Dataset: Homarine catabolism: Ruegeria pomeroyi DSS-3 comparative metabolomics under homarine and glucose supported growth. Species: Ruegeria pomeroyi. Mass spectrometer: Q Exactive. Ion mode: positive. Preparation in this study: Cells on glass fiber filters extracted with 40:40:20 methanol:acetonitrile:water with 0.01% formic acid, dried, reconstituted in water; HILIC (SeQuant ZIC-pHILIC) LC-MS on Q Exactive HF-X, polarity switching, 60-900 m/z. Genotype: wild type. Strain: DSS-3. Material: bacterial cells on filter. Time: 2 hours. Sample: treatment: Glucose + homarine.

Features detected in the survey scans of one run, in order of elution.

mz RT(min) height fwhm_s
318.300 4.61 1.6e4 8
319.055 4.63 4.0e4 36
405.135 4.64 6.3e4 46
133.064 4.64 2.9e4 10
123.941 4.64 2.2e4 9
306.181 4.64 2.1e4 107
382.150 4.64 1.9e4 35
107.967 4.67 7.9e4 34
139.050 4.67 3.6e4 23
128.071 4.67 3.3e4 75
130.123 4.67 2.0e4 10
202.217 4.67 1.9e4 82
154.044 4.67 1.7e4 14
124.095 4.67 1.7e4 35
355.368 4.69 1.9e4 61
112.062 4.71 5.0e4 31
135.097 4.72 4.8e4 11
148.993 4.72 2.1e4 30
121.089 4.72 1.8e4 40
148.095 4.74 2.2e4 82
181.102 4.75 1.1e5 38
182.109 4.75 2.2e4 30
538.163 4.75 1.9e4 170
218.212 4.75 1.8e4 71
350.326 4.75 1.7e4 97
157.097 4.75 1.6e4 124
146.118 4.77 2.0e4 26
181.170 4.77 1.6e4 13
123.941 4.78 2.7e4 22
187.144 4.78 1.7e4 40
134.090 4.82 3.0e4 35
192.945 4.82 1.9e4 23
122.060 4.82 1.5e4 9
212.078 4.83 1.2e5 23
479.192 4.83 3.1e4 32
83.086 4.83 1.6e4 27
89.060 4.83 1.6e4 28
234.060 4.85 2.5e4 22
147.984 4.85 1.7e4 8
108.069 4.85 1.7e4 19
186.113 4.85 1.6e4 18
212.165 4.85 1.6e4 50
192.052 4.86 2.3e4 48
404.032 4.86 1.7e4 25
170.060 4.89 4.4e4 18
165.074 4.89 2.2e4 36
137.038 4.89 1.8e4 18
242.158 4.89 1.7e4 66
226.808 4.89 1.5e4 37
269.101 4.91 1.3e5 30
135.097 4.91 5.2e4 27
133.064 4.91 2.7e4 7
226.069 4.91 1.9e4 36
134.118 4.91 1.8e4 36
99.045 4.91 1.7e4 62
245.088 4.92 2.8e4 23
204.123 4.92 2.0e4 4
237.196 4.92 1.6e4 102
372.078 4.92 1.6e4 28
164.136 4.94 2.3e4 10
320.170 4.94 1.8e4 26
152.071 4.96 1.4e5 27
273.089 4.97 1.2e5 31
85.052 4.97 3.6e4 18
123.117 4.97 1.7e4 23
371.363 4.97 1.6e4 34
245.095 4.97 1.5e4 46
162.076 4.99 7.5e4 52
280.165 4.99 2.0e4 18
220.170 4.99 1.7e4 48
257.113 5.00 1.1e5 29
119.036 5.00 3.0e4 23
346.081 5.00 1.6e4 24
141.047 5.02 3.2e4 36
150.027 5.03 2.5e4 174
162.111 5.03 2.2e4 40
478.865 5.03 2.0e4 108
188.128 5.03 1.8e4 62
151.123 5.06 2.0e4 168
102.055 5.06 1.6e4 8
396.916 5.08 2.5e4 24
124.103 5.08 1.6e4 165
177.088 5.10 1.7e4 10
146.081 5.10 1.6e4 40
120.102 5.11 4.7e4 15
131.163 5.11 2.0e4 10
140.011 5.11 1.8e4 167
181.170 5.11 1.7e4 6
154.044 5.11 1.6e4 37
229.191 5.13 1.7e4 33
162.009 5.13 1.6e4 22
182.190 5.13 1.5e4 10
356.880 5.16 1.8e4 19
154.098 5.17 1.6e5 7
151.097 5.17 1.6e5 4
125.082 5.17 1.5e5 4
126.066 5.17 1.5e5 4
85.077 5.17 1.5e5 4
136.087 5.17 1.4e5 5
117.066 5.17 1.4e5 5
